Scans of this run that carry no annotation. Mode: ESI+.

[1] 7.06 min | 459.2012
strong (>30%): 81.070 95.049 95.086 107.085 109.065 119.085 121.064 121.101 123.080 133.101 135.081 145.101 161.096 173.096 395.182 423.174 441.184 441.246

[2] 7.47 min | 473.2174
strong (>30%): 95.085 119.086 121.101 123.081 279.138 395.185 455.201 473.212
medium (5-30%): 93.070 107.086 109.065 133.102 145.101 161.097 173.096 223.112 325.143 423.181

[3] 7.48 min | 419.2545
strong (>30%): 419.255
medium (5-30%): 81.070 95.086 107.086 109.065 109.101 119.086 121.101 125.096 133.101 135.081 145.101 159.117 355.192 373.204 383.183 401.194 402.201

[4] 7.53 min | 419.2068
strong (>30%): 81.070 93.070 95.086 107.086 109.065 109.101 114.092 119.086 123.080 131.118 133.101 135.080 199.180 355.191 373.201 383.183 401.196 419.203

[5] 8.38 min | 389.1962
strong (>30%): 107.085 109.101 119.085 299.201 371.184 371.224 389.193
medium (5-30%): 95.086 109.065 121.101 123.081 133.101 135.080 145.101 159.117 171.117 343.190 353.174

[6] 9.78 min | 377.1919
strong (>30%): 81.070 93.070 95.086 105.070 107.086 109.065 109.101 119.085 121.101 123.117 125.096 133.101 135.080 145.101 147.117 157.101 159.117 359.222

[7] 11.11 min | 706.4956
strong (>30%): 439.203 495.266 551.328 607.391 663.453
medium (5-30%): 327.078 383.141

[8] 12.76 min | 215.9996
strong (>30%): 87.977 173.988
weak (<5%): 174.102 175.098

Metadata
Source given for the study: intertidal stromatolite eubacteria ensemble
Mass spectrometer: Q Exactive
Sample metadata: site: S5; method: C18 reverse phase, positive ESI, Q Exactive; setting: stromatolite barrage pool; material: pool water (dissolved organic matter)
Title: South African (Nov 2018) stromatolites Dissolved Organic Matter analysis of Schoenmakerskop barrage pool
